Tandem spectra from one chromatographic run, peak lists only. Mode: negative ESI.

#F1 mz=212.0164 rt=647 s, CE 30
92.049 (28), 136.043 (21), 141.000 (25), 146.096 (45), 148.112 (100), 156.012 (20)

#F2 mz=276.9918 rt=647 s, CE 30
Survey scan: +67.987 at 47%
102.956 (5), 112.984 (67), 127.000 (100), 127.036 (6), 141.016 (7), 141.870 (4)

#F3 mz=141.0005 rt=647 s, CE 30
96.905 (88), 102.271 (100)

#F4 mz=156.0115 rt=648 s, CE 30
88.003 (4), 92.049 (40), 156.011 (100)

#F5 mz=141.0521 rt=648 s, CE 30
72.992 (96), 75.111 (83), 76.737 (100)

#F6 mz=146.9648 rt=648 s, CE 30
74.502 (95), 103.344 (100)

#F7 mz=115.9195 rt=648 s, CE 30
89.013 (17), 99.925 (19), 115.919 (100)

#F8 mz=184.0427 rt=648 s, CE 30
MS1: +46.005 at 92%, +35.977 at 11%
76.969 (6), 94.979 (3), 157.051 (1), 164.016 (1), 166.032 (16), 182.027 (2), 184.043 (100)

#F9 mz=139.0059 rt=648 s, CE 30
87.923 (4), 87.966 (5), 96.959 (100), 139.006 (38)

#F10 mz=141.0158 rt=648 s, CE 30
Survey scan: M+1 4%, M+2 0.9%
80.035 (100), 91.026 (86), 106.218 (81)

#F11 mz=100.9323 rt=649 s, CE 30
83.930 (1), 100.932 (100)

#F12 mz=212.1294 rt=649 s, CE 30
92.049 (29), 134.027 (6), 136.043 (23), 141.000 (32), 146.096 (48), 148.112 (100), 156.011 (19)

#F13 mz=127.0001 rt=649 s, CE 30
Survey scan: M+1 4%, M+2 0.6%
105.254 (79), 120.756 (100)

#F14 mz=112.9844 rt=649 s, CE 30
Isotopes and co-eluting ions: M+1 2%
72.968 (86), 87.357 (100)

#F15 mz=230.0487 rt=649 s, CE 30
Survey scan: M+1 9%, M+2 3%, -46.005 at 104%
113.151 (25), 184.042 (100), 203.972 (31), 219.200 (39)

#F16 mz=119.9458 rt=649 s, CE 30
75.789 (70), 77.677 (82), 79.029 (100), 83.467 (95), 90.767 (75)

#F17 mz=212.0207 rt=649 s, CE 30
92.049 (27), 136.043 (22), 141.001 (32), 146.096 (49), 148.112 (100), 156.012 (21)

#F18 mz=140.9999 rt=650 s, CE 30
72.034 (84), 74.011 (79), 78.880 (99), 79.903 (100), 84.893 (93), 86.921 (81), 87.875 (80), 95.969 (89), 101.073 (85), 103.980 (83), 110.011 (83), 118.037 (89), 135.934 (80), 138.007 (83)

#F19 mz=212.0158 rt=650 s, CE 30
92.049 (31), 134.027 (5), 136.043 (24), 141.000 (28), 146.096 (45), 148.112 (100), 156.011 (20)

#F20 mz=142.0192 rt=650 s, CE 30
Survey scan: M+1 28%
107.140 (91), 134.765 (100)

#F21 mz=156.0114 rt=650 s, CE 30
78.972 (2), 79.980 (2), 88.003 (2), 92.049 (38), 129.044 (2), 156.012 (100)

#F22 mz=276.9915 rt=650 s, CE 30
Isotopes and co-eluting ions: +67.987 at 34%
112.984 (78), 113.907 (4), 116.927 (4), 127.000 (100), 127.036 (5), 141.016 (8), 217.939 (8), 217.963 (7)

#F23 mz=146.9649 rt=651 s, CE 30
78.536 (98), 122.992 (100)

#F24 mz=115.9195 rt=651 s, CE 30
89.013 (13), 99.925 (24), 115.920 (100)

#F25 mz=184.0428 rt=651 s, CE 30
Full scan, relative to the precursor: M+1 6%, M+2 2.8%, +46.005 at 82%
76.969 (5), 94.979 (3), 113.925 (1), 148.021 (1), 164.016 (1), 166.032 (14), 182.027 (2), 184.043 (100)

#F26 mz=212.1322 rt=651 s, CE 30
92.049 (29), 136.043 (23), 141.000 (29), 146.096 (44), 148.112 (100), 156.012 (23)

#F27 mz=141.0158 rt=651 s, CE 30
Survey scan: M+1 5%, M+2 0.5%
71.019 (85), 74.024 (99), 84.901 (92), 111.088 (100)

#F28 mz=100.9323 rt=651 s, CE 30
99.925 (53), 100.932 (100), 100.953 (1)

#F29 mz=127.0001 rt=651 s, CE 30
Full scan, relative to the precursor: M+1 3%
71.895 (100)

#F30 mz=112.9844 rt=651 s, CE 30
96.560 (99), 98.014 (100), 106.763 (99), 108.382 (100)

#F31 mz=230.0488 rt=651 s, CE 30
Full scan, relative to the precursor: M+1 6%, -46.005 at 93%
99.867 (51), 130.046 (39), 184.043 (100), 202.054 (43), 203.973 (59)

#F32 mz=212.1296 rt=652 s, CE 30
92.049 (30), 136.043 (20), 141.000 (31), 146.096 (45), 148.112 (100), 156.012 (20)

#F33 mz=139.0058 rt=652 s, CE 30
80.625 (5), 96.959 (100), 101.012 (5), 139.006 (30)

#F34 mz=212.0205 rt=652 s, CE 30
92.049 (25), 134.027 (6), 136.043 (20), 141.000 (25), 146.096 (42), 148.112 (100), 156.011 (14)

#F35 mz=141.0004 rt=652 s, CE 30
75.861 (100), 89.522 (98)

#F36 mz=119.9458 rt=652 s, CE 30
82.127 (97), 88.334 (83), 88.776 (100), 100.888 (94), 105.762 (99)

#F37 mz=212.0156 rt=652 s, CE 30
92.049 (30), 136.043 (23), 141.000 (29), 146.096 (47), 148.112 (100), 156.011 (22)

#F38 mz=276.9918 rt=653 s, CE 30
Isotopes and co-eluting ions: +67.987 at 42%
112.984 (60), 127.000 (100), 127.036 (5), 141.016 (7)

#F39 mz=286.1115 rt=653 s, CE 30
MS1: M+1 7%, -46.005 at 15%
90.101 (18), 105.988 (18), 184.044 (100), 220.240 (32), 226.092 (24), 228.106 (17), 250.137 (18), 251.075 (16), 273.896 (22)

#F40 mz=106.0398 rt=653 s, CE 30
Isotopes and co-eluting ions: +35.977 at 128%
100.246 (5), 106.040 (100)

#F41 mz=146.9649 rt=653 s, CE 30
79.617 (97), 110.943 (100)

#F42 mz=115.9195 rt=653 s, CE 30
73.047 (2), 80.871 (3), 83.039 (2), 89.013 (14), 99.924 (24), 115.920 (100)

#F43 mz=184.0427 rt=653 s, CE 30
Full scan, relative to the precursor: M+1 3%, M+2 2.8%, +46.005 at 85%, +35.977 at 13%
76.969 (5), 94.979 (3), 113.925 (1), 157.051 (1), 164.016 (1), 166.032 (14), 182.027 (2), 184.043 (100)

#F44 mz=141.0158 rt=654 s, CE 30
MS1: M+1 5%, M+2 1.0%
80.238 (100), 98.913 (85), 137.585 (96)

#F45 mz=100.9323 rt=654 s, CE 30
99.925 (60), 100.932 (100), 101.105 (1)

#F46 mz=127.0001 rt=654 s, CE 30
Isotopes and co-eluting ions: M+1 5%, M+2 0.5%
85.013 (99), 85.545 (100), 91.818 (99)

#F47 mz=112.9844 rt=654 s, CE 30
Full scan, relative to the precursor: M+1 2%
78.834 (100)

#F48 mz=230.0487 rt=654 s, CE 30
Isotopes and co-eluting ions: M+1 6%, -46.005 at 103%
130.579 (22), 142.927 (23), 165.591 (27), 177.038 (24), 184.043 (52), 216.577 (49), 216.600 (100)

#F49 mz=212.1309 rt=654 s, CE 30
92.049 (28), 134.027 (6), 136.043 (24), 141.000 (32), 146.096 (50), 148.112 (100), 156.012 (22)

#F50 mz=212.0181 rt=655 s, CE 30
92.049 (31), 136.043 (22), 141.000 (31), 146.096 (53), 148.112 (100), 156.011 (22)

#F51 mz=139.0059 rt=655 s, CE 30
89.926 (5), 96.959 (100), 129.098 (4), 139.006 (38)

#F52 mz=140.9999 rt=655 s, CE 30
82.170 (100), 88.507 (99)

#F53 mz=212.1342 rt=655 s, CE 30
92.049 (32), 136.043 (24), 141.000 (34), 146.096 (47), 148.112 (100), 156.012 (22)

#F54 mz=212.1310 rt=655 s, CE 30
92.049 (29), 136.043 (23), 141.000 (28), 146.096 (40), 148.112 (100), 156.012 (19)

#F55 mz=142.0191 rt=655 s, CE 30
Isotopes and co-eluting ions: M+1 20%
78.124 (100), 80.338 (93)

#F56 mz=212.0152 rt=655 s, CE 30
92.049 (33), 134.027 (5), 136.043 (21), 141.000 (34), 146.096 (49), 148.112 (100), 156.011 (24)

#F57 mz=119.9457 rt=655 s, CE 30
84.457 (70), 119.945 (100)

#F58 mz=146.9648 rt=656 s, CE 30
86.121 (90), 100.685 (94), 104.336 (100), 108.427 (95)

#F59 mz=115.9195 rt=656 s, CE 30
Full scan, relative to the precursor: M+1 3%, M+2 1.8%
89.013 (8), 99.925 (28), 115.919 (100)

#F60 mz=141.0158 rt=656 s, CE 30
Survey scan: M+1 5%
117.449 (100)

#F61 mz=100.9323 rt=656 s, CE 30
99.925 (57), 100.932 (100), 100.953 (1)

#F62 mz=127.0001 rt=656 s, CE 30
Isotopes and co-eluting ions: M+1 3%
83.088 (88), 86.998 (84), 97.918 (92), 102.013 (84), 103.102 (79), 107.895 (82), 108.955 (98), 109.122 (74), 111.909 (80), 116.917 (85), 117.040 (94), 123.871 (100)

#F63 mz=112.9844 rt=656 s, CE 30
95.454 (100), 106.633 (98)

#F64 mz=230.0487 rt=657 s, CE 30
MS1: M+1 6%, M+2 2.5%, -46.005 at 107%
76.661 (23), 83.321 (25), 121.250 (24), 122.542 (28), 123.600 (24), 184.043 (48), 203.973 (36), 216.579 (34), 216.601 (100)

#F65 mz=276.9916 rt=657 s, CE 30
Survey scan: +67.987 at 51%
112.985 (61), 127.000 (100), 127.037 (8), 141.016 (5)

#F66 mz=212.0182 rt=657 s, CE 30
92.049 (29), 136.043 (21), 141.001 (34), 146.096 (44), 148.112 (100), 156.011 (22)

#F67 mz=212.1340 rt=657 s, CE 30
92.049 (30), 134.027 (6), 136.043 (19), 141.000 (27), 146.097 (43), 148.112 (100), 156.011 (21)

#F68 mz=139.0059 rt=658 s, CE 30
96.959 (100), 139.006 (34)

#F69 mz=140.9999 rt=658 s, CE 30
77.798 (88), 81.725 (83), 85.621 (100), 125.664 (94), 130.143 (93)

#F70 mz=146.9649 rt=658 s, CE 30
80.330 (84), 91.082 (100)

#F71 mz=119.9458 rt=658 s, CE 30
77.133 (100), 119.946 (89)

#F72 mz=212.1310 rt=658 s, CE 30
92.049 (30), 136.043 (23), 141.000 (31), 146.097 (48), 148.112 (100), 156.012 (21)

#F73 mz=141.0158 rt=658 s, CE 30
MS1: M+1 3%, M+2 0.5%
78.360 (81), 111.142 (73), 115.988 (100), 137.697 (84)

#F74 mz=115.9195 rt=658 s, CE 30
79.039 (4), 89.013 (7), 99.925 (31), 115.920 (100)

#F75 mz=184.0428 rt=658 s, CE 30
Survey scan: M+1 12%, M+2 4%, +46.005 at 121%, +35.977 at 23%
76.969 (5), 78.984 (1), 94.979 (3), 113.925 (1), 148.022 (1), 164.016 (1), 166.032 (13), 182.027 (2), 184.043 (100)

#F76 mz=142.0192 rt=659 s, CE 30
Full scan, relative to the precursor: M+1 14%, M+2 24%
74.264 (100)

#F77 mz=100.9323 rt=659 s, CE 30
99.925 (52), 100.932 (100)

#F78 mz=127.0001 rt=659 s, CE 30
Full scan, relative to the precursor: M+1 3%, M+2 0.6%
76.028 (94), 82.376 (100)

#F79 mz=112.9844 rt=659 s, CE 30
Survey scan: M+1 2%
74.370 (91), 74.926 (95), 104.632 (100)

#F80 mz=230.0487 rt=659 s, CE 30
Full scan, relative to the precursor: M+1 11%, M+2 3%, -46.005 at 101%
117.933 (28), 184.043 (100), 217.607 (63)

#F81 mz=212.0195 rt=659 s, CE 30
92.049 (31), 136.043 (24), 141.000 (31), 146.096 (50), 148.112 (100), 156.011 (25)

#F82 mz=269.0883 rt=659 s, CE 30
73.874 (61), 92.927 (100), 104.953 (58), 116.050 (55), 159.015 (61), 187.009 (76), 209.067 (85)

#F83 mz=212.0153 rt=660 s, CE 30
92.049 (25), 136.043 (23), 141.001 (30), 146.096 (45), 148.112 (100), 156.012 (20)

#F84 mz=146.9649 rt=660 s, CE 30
73.053 (84), 80.037 (75), 80.057 (87), 84.027 (76), 90.119 (79), 102.901 (82), 107.145 (80), 114.858 (100), 115.987 (83), 123.020 (83), 126.012 (93), 129.098 (94), 132.097 (93), 132.108 (86)

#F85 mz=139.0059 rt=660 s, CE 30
71.435 (4), 96.959 (100), 139.006 (42)

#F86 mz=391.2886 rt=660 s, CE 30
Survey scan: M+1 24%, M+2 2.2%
85.026 (18), 122.856 (18), 133.092 (18), 220.754 (25), 331.267 (100)

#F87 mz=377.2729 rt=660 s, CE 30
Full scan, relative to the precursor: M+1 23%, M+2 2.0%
83.120 (49), 111.970 (49), 151.818 (45), 165.838 (51), 217.990 (100), 218.011 (73), 282.107 (50), 291.019 (48), 369.394 (55)

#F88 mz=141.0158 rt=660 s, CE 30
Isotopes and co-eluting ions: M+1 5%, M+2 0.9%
78.155 (100), 90.815 (89)

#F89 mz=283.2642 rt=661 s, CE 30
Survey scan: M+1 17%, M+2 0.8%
70.814 (1), 283.264 (100)

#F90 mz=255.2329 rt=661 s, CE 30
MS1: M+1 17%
255.233 (100), 255.283 (1), 255.297 (1)

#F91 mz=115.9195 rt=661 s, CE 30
89.013 (12), 99.925 (15), 115.920 (100)

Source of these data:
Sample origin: Homo sapiens
MS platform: Thermo Q Exactive HF hybrid Orbitrap
Material: iPSC-derived cardiomyocytes
Genotype: HADHA mutant
Treatment: fatty acid supplementation
Method: reversed phase C18, negative mode
Time: 12 days
Mass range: lowmz
Data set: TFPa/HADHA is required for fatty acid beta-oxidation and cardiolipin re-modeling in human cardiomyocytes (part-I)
